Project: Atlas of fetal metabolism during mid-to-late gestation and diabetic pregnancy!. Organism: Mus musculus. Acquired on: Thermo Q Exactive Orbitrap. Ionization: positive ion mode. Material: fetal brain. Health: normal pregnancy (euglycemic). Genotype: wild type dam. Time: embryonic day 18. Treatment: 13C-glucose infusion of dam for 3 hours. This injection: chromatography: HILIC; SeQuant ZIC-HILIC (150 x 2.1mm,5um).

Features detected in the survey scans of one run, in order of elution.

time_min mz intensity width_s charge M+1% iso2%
17.97 280.9098 7.5e3 41 - - -
17.97 450.8482 6.5e3 14 - - -
17.97 384.8772 6.5e3 27 - - -
17.97 300.9085 5.8e3 31 - - -
17.97 490.8677 5.3e3 14 - - -
17.97 304.9245 4.5e3 14 - - -
17.97 88.0579 4.5e3 24 - - -
17.97 139.0747 4.4e3 52 - - -
18.03 292.9066 6.9e4 31 1 14 12
18.03 268.8918 4.8e4 41 - - -
18.03 206.9424 4.7e4 41 - - -
18.03 180.9631 3.3e4 45 - - -
18.03 308.8841 2.8e4 31 - - -
18.03 250.9317 2.5e4 48 - - -
18.03 226.9032 2.1e4 24 - - -
18.03 374.8551 2.0e4 28 - - -
18.03 362.0211 1.5e4 48 - - -
18.03 266.8955 1.2e4 31 - - -
18.03 402.0136 1.2e4 27 - - -
18.03 396.8730 6.6e3 27 - - -
18.08 484.8928 5.1e4 31 - - -
18.08 358.8779 4.3e4 24 1 16 16
18.08 398.8705 3.7e4 24 - - -
18.08 464.8420 3.1e4 28 - - -
18.08 312.9056 2.9e4 28 - - -
18.08 530.8114 2.0e4 21 1 39 -
18.08 356.8952 1.8e4 28 - - -
18.08 286.9267 1.4e4 31 - - -
18.08 414.8472 1.3e4 34 - - -
18.08 546.7897 1.0e4 21 - - -
18.08 440.8753 9.8e3 72 - - -
18.08 550.8106 6.0e3 14 - - -
18.08 204.1588 5.2e3 187 - - -
18.14 158.1644 5.0e4 76 - - -
18.14 378.8771 2.2e4 34 - - -
18.14 444.8487 1.5e4 31 - - -
18.14 570.8062 1.4e4 27 - - -
18.14 636.7772 1.2e4 14 - - -
18.14 506.8491 8.0e3 14 - - -
18.14 108.0806 7.2e3 275 - - -
